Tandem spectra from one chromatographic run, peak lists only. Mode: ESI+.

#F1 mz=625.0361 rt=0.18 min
477.989, 5
540.007, 12
558.016, 4
622.029, 100
623.032, 19

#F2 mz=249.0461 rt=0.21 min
101.010, 66
111.005, 23
113.008, 25
119.019, 35
129.004, 100
143.019, 63
144.023, 16
147.015, 46
155.020, 42
161.031, 20

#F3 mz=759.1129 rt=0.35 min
121.066, 34
122.069, 3
138.092, 14
622.029, 100
623.030, 13

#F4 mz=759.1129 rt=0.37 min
121.066, 33
122.069, 3
138.092, 13
622.029, 100
623.031, 13

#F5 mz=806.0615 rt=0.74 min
183.064, 7
185.043, 100
186.043, 13
622.025, 7
644.012, 39
645.018, 5

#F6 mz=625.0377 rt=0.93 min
477.989, 5
540.006, 12
558.017, 4
622.029, 100
623.032, 19

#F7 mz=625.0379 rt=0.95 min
477.989, 5
540.006, 12
558.016, 4
622.029, 100
623.032, 19

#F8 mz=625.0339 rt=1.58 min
477.990, 4
540.006, 12
558.017, 4
622.029, 100
623.031, 18

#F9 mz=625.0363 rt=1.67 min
477.990, 5
540.006, 12
558.017, 4
622.029, 100
623.032, 19

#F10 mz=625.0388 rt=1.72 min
477.990, 5
540.007, 12
558.017, 4
622.029, 100
623.031, 19

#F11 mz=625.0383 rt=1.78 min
477.990, 4
540.006, 12
558.017, 4
622.029, 100
623.032, 18

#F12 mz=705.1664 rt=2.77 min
237.056, 32
265.049, 100
266.053, 19
267.065, 18
283.061, 80
293.045, 25
295.059, 15
311.055, 19
339.054, 20
644.000, 16

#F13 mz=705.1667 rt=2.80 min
111.045, 19
237.054, 27
265.050, 100
266.054, 18
283.062, 92
293.044, 27
295.059, 18
311.055, 20
339.048, 18
644.009, 32

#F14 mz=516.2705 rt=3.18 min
129.137, 7
155.118, 7
172.150, 6
229.121, 6
356.149, 30
382.129, 28
399.155, 11
453.200, 12
470.229, 100
471.234, 30

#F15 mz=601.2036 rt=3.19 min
321.039, 27
339.052, 93
340.057, 15
350.069, 42
351.069, 9
392.114, 100
393.117, 16
409.141, 94
410.141, 20
601.206, 16

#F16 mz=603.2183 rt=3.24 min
295.060, 16
321.041, 10
323.056, 100
324.059, 21
339.051, 23
350.065, 16
392.114, 28
409.140, 29
410.142, 10
603.217, 13

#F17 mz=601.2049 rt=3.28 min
295.061, 16
297.078, 3
321.038, 5
323.057, 100
324.060, 21
339.051, 10
350.066, 5
392.113, 9
393.117, 3
409.138, 9

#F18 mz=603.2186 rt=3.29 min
295.062, 18
296.066, 5
323.056, 100
324.060, 18
392.109, 4
603.218, 9

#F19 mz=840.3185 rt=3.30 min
630.252, 12
631.245, 6
648.260, 10
776.301, 5
804.293, 6
822.309, 100
823.309, 50
824.319, 16
838.311, 6
840.320, 66

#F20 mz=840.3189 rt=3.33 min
223.096, 7
631.246, 6
644.004, 5
804.294, 5
822.308, 100
823.306, 28
824.312, 14
825.312, 6
838.308, 8
840.317, 67

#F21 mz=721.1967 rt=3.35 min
153.055, 38
203.035, 79
277.051, 15
283.098, 17
309.075, 59
311.091, 18
337.072, 100
338.076, 26
339.053, 17
377.088, 26

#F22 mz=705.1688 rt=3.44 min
121.029, 12
139.040, 5
295.063, 6
311.056, 12
339.051, 100
340.054, 27
341.066, 6
357.058, 5
513.107, 6
644.010, 5

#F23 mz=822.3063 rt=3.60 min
470.232, 19
612.226, 5
628.233, 7
630.234, 13
631.249, 11
804.284, 6
805.297, 7
820.301, 19
822.306, 100

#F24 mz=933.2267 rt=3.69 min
387.066, 5
415.043, 5
579.122, 5
622.022, 6
625.120, 100
626.122, 32
627.123, 12
729.172, 5
773.131, 7
933.240, 17

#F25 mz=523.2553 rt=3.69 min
163.041, 51
278.116, 17
279.122, 41
340.116, 21
435.160, 44
507.262, 42
508.248, 92
523.257, 100

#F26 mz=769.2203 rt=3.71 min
213.055, 19
287.095, 9
339.052, 22
367.083, 43
368.081, 10
433.118, 33
461.144, 100
462.149, 38
737.176, 10
755.185, 9

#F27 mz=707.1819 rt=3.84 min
161.026, 6
163.041, 11
295.061, 7
297.078, 4
321.040, 100
322.044, 15
323.055, 59
324.058, 7
341.065, 15
497.111, 5

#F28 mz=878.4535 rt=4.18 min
123.041, 2
866.490, 2
868.505, 3
869.522, 6
878.453, 100

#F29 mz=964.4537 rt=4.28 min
267.160, 2
447.200, 2
920.471, 12
921.466, 11
922.476, 2
964.452, 100

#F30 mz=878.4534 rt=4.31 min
245.115, 2
413.184, 1
428.314, 1
429.202, 1
876.434, 2
878.451, 100

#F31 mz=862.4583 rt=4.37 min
311.083, 2
333.060, 5
334.068, 1
355.045, 2
357.162, 1
431.154, 1
503.168, 1
860.435, 2
862.457, 100

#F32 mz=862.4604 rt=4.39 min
163.037, 4
197.079, 5
289.834, 7
333.062, 8
411.116, 4
860.450, 5
862.459, 100

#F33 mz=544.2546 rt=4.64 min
185.012, 37
203.023, 23
245.034, 29
253.196, 100
254.201, 23
305.054, 23
308.166, 22
317.055, 28
317.170, 35
331.074, 21

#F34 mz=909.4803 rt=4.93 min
125.099, 1
129.055, 1
147.067, 1
253.194, 1
455.315, 1
463.723, 1
617.373, 1
869.490, 1
871.507, 1
909.481, 100

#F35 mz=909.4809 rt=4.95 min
209.081, 3
253.196, 3
415.327, 3
444.236, 2
459.224, 3
505.233, 2
680.224, 2
907.457, 3
907.513, 2
909.481, 100

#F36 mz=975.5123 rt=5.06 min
129.056, 58
233.067, 46
253.195, 20
255.212, 25
271.207, 55
361.114, 21
381.316, 71
382.319, 26
399.326, 100
400.330, 27

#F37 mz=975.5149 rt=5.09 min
129.056, 78
233.065, 56
257.105, 27
271.207, 56
361.115, 35
381.315, 77
382.318, 29
399.326, 100
400.327, 29
415.320, 30

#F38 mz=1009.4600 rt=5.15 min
233.063, 7
759.393, 18
777.402, 12
778.396, 8
947.445, 8
965.471, 8
991.450, 100
992.452, 58
993.441, 21
1009.453, 44

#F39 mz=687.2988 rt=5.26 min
181.082, 6
369.199, 5
385.188, 6
513.248, 18
514.251, 8
641.288, 11
669.289, 41
670.297, 10
685.277, 17
687.297, 100

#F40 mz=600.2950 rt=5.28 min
242.121, 31
275.203, 10
344.141, 25
345.150, 10
350.217, 14
384.173, 9
453.243, 100
454.247, 27
455.241, 9
525.264, 14

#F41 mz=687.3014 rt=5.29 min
181.085, 6
209.081, 6
267.120, 6
495.238, 8
513.250, 18
641.291, 9
669.290, 36
670.291, 18
685.285, 15
687.298, 100

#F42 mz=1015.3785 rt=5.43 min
291.196, 37
323.055, 19
413.304, 15
415.118, 16
595.234, 50
596.231, 23
613.242, 100
614.243, 36
615.247, 16
787.292, 18

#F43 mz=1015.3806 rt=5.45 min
291.197, 59
323.055, 28
415.118, 28
453.230, 22
577.223, 24
595.233, 65
596.238, 31
613.244, 100
614.245, 37
787.296, 23

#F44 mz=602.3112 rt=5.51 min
197.079, 18
242.121, 14
277.218, 15
295.227, 11
344.144, 24
345.143, 15
352.233, 13
455.259, 100
456.262, 37
457.256, 13

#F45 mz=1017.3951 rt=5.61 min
293.213, 49
294.216, 12
323.057, 19
417.134, 44
427.156, 11
597.250, 53
598.254, 20
613.243, 12
615.259, 100
616.263, 41

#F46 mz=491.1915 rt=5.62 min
139.113, 15
163.040, 100
164.045, 8
173.021, 6
187.040, 13
197.084, 7
257.119, 22
299.128, 47
301.147, 47
320.258, 7

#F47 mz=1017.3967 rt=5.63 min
275.202, 20
293.213, 68
294.216, 19
323.055, 19
417.134, 58
418.138, 20
597.247, 61
598.251, 23
615.259, 100
616.261, 41

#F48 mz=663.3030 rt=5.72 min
149.097, 20
163.039, 27
187.040, 11
255.104, 12
273.186, 25
281.117, 21
291.196, 100
292.200, 19
435.218, 18
453.229, 14

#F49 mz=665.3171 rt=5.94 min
137.097, 8
151.113, 28
163.040, 35
257.119, 22
275.202, 17
291.196, 15
293.212, 100
294.217, 17
437.232, 11
455.242, 10

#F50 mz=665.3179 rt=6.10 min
151.113, 35
163.040, 32
257.119, 40
275.202, 38
293.212, 100
294.216, 21
419.221, 56
437.233, 40
455.244, 42
456.245, 15

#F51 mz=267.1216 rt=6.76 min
123.042, 12
123.083, 27
137.096, 14
163.109, 9
184.207, 13
186.222, 100
191.067, 12

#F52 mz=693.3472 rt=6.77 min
151.111, 17
177.129, 12
257.118, 31
275.201, 23
276.204, 8
293.212, 100
294.216, 18
321.244, 16
437.233, 18
455.241, 15

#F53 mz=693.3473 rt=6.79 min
137.099, 12
151.112, 25
163.042, 14
257.117, 33
275.203, 19
293.213, 100
294.218, 34
321.242, 20
437.235, 23
455.233, 11

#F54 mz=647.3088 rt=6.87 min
151.112, 13
197.079, 9
248.213, 7
276.210, 6
277.217, 22
294.219, 7
333.204, 14
437.234, 100
438.236, 31
455.245, 25

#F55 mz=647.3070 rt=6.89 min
123.044, 11
151.112, 11
237.150, 11
277.220, 22
294.220, 11
333.203, 11
437.233, 100
438.238, 39
439.237, 9
455.243, 30

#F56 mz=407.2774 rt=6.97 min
121.064, 9
123.041, 7
123.081, 11
179.069, 7
193.083, 10
235.132, 7
237.106, 10
405.232, 6
405.272, 8
407.277, 100

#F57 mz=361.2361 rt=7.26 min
81.072, 5
107.088, 4
109.066, 5
123.082, 3
133.104, 4
161.135, 3
179.143, 3
223.132, 4
243.056, 3
361.236, 100

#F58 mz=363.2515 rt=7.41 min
96.089, 7
123.080, 18
137.057, 7
140.069, 7
153.052, 8
193.086, 14
219.136, 9
223.126, 8
361.235, 20
363.251, 100

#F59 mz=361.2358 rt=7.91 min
81.070, 5
95.088, 5
109.066, 8
109.103, 6
145.102, 5
275.197, 9
361.235, 100

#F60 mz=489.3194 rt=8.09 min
123.041, 20
123.079, 12
151.075, 10
179.068, 11
197.081, 11
209.080, 26
283.116, 15
317.209, 20
487.354, 16
489.316, 100

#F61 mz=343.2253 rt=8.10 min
109.067, 7
109.101, 9
111.046, 7
115.074, 8
121.065, 7
123.082, 11
123.116, 11
125.100, 6
133.101, 7
343.226, 100

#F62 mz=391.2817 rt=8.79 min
123.082, 10
123.117, 9
149.023, 13
163.073, 9
193.083, 11
333.170, 11
389.192, 11
389.260, 11
389.298, 8
391.283, 100

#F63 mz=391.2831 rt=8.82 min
97.066, 10
111.080, 6
123.082, 13
135.082, 7
149.025, 14
335.149, 7
335.183, 9
389.230, 18
389.301, 11
391.285, 100

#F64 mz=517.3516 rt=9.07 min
123.044, 17
123.079, 8
195.101, 8
197.079, 18
209.081, 11
237.110, 12
255.123, 7
345.244, 18
515.378, 6
517.351, 100

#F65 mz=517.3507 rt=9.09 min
123.042, 25
137.058, 13
179.067, 16
195.100, 15
197.077, 22
209.079, 13
237.110, 14
267.120, 14
345.244, 17
517.350, 100

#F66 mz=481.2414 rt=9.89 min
123.043, 26
123.080, 21
181.084, 21
193.084, 25
209.078, 18
224.120, 33
225.125, 18
237.110, 38
479.281, 100
481.244, 18

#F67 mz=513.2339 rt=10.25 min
121.062, 38
123.043, 100
137.058, 47
181.083, 56
197.080, 61
209.078, 72
223.094, 38
237.110, 81
251.128, 40
267.122, 35

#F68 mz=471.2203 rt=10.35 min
123.042, 100
123.083, 22
137.058, 29
181.084, 33
195.098, 25
197.077, 28
209.080, 59
223.095, 21
237.113, 27
311.146, 24

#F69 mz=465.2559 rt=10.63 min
123.042, 61
177.092, 44
181.085, 34
193.083, 50
195.098, 34
210.104, 100
211.112, 55
237.109, 53
254.156, 42
408.192, 37

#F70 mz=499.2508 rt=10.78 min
123.042, 100
137.059, 57
165.091, 30
181.085, 56
193.083, 36
195.100, 40
209.079, 31
237.110, 72
295.153, 40
499.258, 28

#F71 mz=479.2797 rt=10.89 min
91.056, 12
123.042, 11
181.086, 10
224.119, 34
225.125, 23
254.155, 10
303.150, 9
421.202, 13
422.211, 17
479.281, 100

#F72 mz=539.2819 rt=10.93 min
123.043, 32
123.082, 18
137.058, 19
181.083, 19
209.081, 18
237.110, 26
267.120, 22
281.294, 22
282.279, 100
295.152, 28

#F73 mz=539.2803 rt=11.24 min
123.043, 36
193.084, 16
209.080, 20
235.132, 18
237.110, 20
282.281, 100
283.283, 24
295.152, 17
299.303, 15
537.255, 18

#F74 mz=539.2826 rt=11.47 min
123.044, 25
123.081, 19
181.085, 15
237.110, 25
267.120, 20
281.298, 25
282.281, 100
283.285, 16
295.153, 27
299.305, 19

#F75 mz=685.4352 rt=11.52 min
123.044, 4
137.057, 2
181.084, 2
197.080, 3
209.079, 2
237.110, 2
267.123, 2
311.146, 3
369.193, 3
685.435, 100

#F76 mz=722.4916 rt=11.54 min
439.206, 14
495.267, 87
496.268, 27
551.329, 100
552.333, 36
607.391, 92
608.394, 40
663.452, 65
664.457, 28
685.435, 41

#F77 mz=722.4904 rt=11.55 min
439.205, 19
495.266, 95
496.270, 32
551.329, 100
552.332, 35
607.391, 91
608.395, 37
663.453, 61
664.457, 31
685.435, 47

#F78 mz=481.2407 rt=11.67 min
121.063, 35
123.042, 50
177.089, 31
179.069, 33
181.084, 30
223.096, 35
235.133, 48
237.111, 52
251.125, 30
479.279, 100

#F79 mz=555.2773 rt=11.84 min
123.042, 94
137.059, 43
179.069, 38
181.085, 50
193.085, 45
209.081, 56
237.110, 100
295.152, 38
311.148, 41
553.289, 40

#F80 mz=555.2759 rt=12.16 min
123.043, 100
137.059, 48
181.084, 45
193.082, 37
195.099, 40
209.078, 42
237.110, 67
251.127, 36
295.153, 40
311.146, 47

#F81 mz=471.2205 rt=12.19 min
123.042, 100
137.058, 46
181.086, 27
193.083, 32
197.079, 31
209.079, 64
223.095, 28
237.110, 36
281.137, 22
283.119, 25

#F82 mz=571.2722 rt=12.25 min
123.042, 100
137.057, 67
181.084, 71
193.084, 38
197.080, 60
209.081, 50
251.126, 44
253.107, 41
267.121, 41
311.148, 47

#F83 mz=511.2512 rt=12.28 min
123.043, 100
137.059, 61
179.069, 35
181.084, 54
193.084, 51
197.078, 36
209.079, 95
237.111, 57
251.128, 55
267.121, 67

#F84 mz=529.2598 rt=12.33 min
123.042, 100
137.058, 68
181.085, 41
193.082, 37
197.079, 79
209.080, 94
211.094, 35
237.111, 45
267.121, 38
283.116, 38

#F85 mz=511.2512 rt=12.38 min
123.042, 100
137.058, 49
181.083, 40
193.085, 63
197.080, 48
209.079, 91
223.096, 39
237.111, 70
267.118, 72
511.256, 38

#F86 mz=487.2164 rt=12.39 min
97.065, 20
123.043, 92
137.058, 40
179.107, 20
181.085, 34
195.101, 28
197.080, 66
209.079, 100
267.124, 23
297.135, 19

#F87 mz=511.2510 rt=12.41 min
123.043, 100
181.085, 40
193.085, 35
195.099, 34
197.077, 30
209.080, 45
237.112, 52
251.126, 33
265.106, 29
267.122, 48

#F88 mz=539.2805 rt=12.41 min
123.042, 100
137.058, 40
181.083, 45
209.079, 45
237.110, 64
282.281, 40
295.115, 59
295.151, 46
537.263, 43
539.284, 40

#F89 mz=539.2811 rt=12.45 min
123.043, 100
181.084, 53
209.079, 51
223.093, 48
235.131, 46
237.110, 88
251.127, 44
295.117, 49
295.154, 62
539.284, 48

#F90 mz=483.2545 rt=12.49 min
123.042, 100
137.058, 33
179.070, 32
181.085, 55
193.085, 44
209.079, 73
237.111, 87
295.151, 31
481.243, 38
483.258, 31

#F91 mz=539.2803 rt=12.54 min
123.043, 100
181.085, 45
195.100, 44
197.079, 48
209.079, 53
223.097, 50
237.111, 82
293.137, 45
295.116, 59
295.151, 56

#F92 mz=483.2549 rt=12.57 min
123.042, 97
137.058, 49
179.069, 47
181.084, 50
193.085, 46
195.101, 44
209.078, 67
223.095, 44
237.111, 100
251.126, 42

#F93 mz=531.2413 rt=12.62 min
123.043, 100
137.058, 57
181.085, 48
193.085, 46
197.079, 89
209.079, 32
237.110, 40
267.121, 38
329.156, 31
529.455, 54

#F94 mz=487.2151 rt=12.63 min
123.043, 100
137.058, 30
181.084, 35
197.080, 43
207.097, 19
209.080, 89
223.098, 24
255.121, 18
267.119, 19
283.115, 26

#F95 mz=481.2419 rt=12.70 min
123.042, 98
179.070, 64
181.083, 59
223.095, 56
235.131, 52
237.111, 100
251.128, 50
293.137, 51
295.152, 46
481.244, 48

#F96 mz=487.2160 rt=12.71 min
123.042, 37
137.058, 43
181.084, 26
193.085, 18
195.100, 17
197.079, 26
209.079, 100
211.096, 15
223.092, 18
267.120, 14

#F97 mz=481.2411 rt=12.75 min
123.042, 100
181.085, 36
193.085, 45
195.101, 37
209.080, 32
235.131, 30
237.110, 91
251.124, 33
295.154, 37
479.258, 30

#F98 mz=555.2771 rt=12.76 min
123.043, 100
137.058, 38
181.084, 50
193.084, 37
197.079, 35
209.079, 47
237.111, 56
295.116, 36
295.151, 33
311.148, 38

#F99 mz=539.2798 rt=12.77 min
123.043, 100
179.107, 31
181.084, 55
193.084, 33
197.080, 34
237.110, 51
251.127, 39
279.122, 37
295.114, 32
295.152, 49

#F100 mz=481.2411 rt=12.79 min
123.042, 78
179.069, 49
193.085, 59
209.078, 65
235.131, 48
237.110, 100
251.125, 46
293.137, 41
295.151, 49
479.262, 49

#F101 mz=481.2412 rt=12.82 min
123.042, 84
137.059, 37
181.084, 56
193.085, 42
195.101, 39
209.080, 40
237.110, 100
251.127, 34
293.135, 39
479.260, 40

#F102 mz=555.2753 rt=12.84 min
123.042, 100
137.058, 51
179.070, 37
181.084, 41
193.086, 37
197.079, 41
209.078, 40
237.112, 57
295.116, 37
295.152, 44

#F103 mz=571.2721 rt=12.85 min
123.043, 100
137.059, 45
181.084, 44
195.100, 43
197.078, 72
209.079, 38
237.110, 60
267.122, 30
311.149, 38
329.156, 32

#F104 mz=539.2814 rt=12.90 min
123.042, 100
137.058, 49
181.084, 46
193.084, 48
195.101, 46
209.079, 56
235.133, 44
237.109, 70
251.127, 55
295.151, 54

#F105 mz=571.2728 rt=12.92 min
123.042, 100
137.059, 46
181.084, 56
193.084, 46
195.101, 50
197.079, 57
209.079, 62
237.111, 56
267.121, 42
311.145, 49

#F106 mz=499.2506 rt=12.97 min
123.042, 100
137.058, 52
179.069, 48
181.084, 67
193.084, 46
195.101, 47
197.079, 54
223.095, 49
237.111, 71
295.151, 47

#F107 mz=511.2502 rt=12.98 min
123.043, 100
181.084, 66
193.083, 54
197.080, 55
209.080, 91
237.111, 92
251.127, 51
267.122, 42
509.260, 57
511.254, 42

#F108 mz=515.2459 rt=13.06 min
123.043, 100
137.059, 43
181.084, 70
195.101, 37
197.079, 63
209.079, 50
237.110, 61
267.120, 36
311.145, 32
325.162, 33

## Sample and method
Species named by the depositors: Homo sapiens
Instrument: maXis
Material: eggplant
Extract: ethanol
Method: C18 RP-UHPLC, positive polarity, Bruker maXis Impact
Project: CIAO C18-LC-MS/MS Positive Polarity
Repository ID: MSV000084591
